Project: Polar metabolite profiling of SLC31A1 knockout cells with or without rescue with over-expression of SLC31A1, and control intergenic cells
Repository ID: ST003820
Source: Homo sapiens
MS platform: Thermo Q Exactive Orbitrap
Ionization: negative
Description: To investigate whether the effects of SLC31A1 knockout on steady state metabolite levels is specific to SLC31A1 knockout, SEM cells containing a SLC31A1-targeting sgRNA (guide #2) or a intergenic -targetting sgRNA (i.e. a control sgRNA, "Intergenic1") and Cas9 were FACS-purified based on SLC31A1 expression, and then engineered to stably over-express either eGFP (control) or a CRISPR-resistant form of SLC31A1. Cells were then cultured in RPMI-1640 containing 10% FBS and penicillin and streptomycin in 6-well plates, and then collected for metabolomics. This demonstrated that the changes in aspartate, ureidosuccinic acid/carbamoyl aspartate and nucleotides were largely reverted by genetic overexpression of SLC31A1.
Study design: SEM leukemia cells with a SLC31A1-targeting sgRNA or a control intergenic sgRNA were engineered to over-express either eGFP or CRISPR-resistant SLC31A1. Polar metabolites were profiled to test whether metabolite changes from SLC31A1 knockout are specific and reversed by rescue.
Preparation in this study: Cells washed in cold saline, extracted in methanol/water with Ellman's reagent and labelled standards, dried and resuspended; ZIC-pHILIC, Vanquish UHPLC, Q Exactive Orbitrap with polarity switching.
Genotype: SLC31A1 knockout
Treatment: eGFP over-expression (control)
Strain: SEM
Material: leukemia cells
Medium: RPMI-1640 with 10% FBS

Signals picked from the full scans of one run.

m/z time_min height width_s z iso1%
151.981 6.60 5.1e5 18 - -
395.995 6.63 5.5e5 12 - -
139.051 6.63 5.0e5 13 - -
154.947 6.63 3.5e5 13 - -
116.929 6.66 2.3e6 14 - -
106.996 6.66 2.0e6 14 - -
122.025 6.66 5.3e5 14 - -
395.046 6.66 3.5e5 10 - -
154.996 6.66 3.5e5 6 - -
170.995 6.66 3.2e5 18 - -
154.963 6.66 3.2e5 22 - -
199.991 6.68 4.1e5 30 - -
834.901 6.71 3.6e5 18 - -
195.906 6.74 8.4e5 26 - -
272.883 6.74 8.3e5 16 - -
394.761 6.76 4.7e5 16 - -
112.015 6.76 3.6e5 24 - -
498.951 6.78 4.6e5 28 - -
460.901 6.79 1.5e6 65 - -
394.750 6.79 4.7e5 11 - -
497.889 6.79 3.9e5 30 - -
143.916 6.79 3.6e5 13 - -
123.902 6.79 3.1e5 32 - -
394.878 6.82 3.5e5 8 - -
135.971 6.82 3.0e5 8 - -
75.009 6.84 1.4e6 16 - -
99.006 6.84 5.1e5 38 - -
477.889 6.84 4.2e5 19 - -
299.966 6.84 3.1e5 18 - -
141.017 6.87 1.0e6 29 - -
117.929 6.87 4.0e5 21 - -
217.003 6.87 3.7e5 14 - -
201.025 6.90 1.4e6 22 - -
217.083 6.90 5.7e5 10 - -
213.013 6.90 5.5e5 8 - -
270.102 6.90 3.8e5 27 - -
183.013 6.90 3.1e5 11 - -
434.128 6.92 2.3e6 8 1 19
279.060 6.92 1.0e6 5 - -
245.947 6.92 4.3e5 8 - -
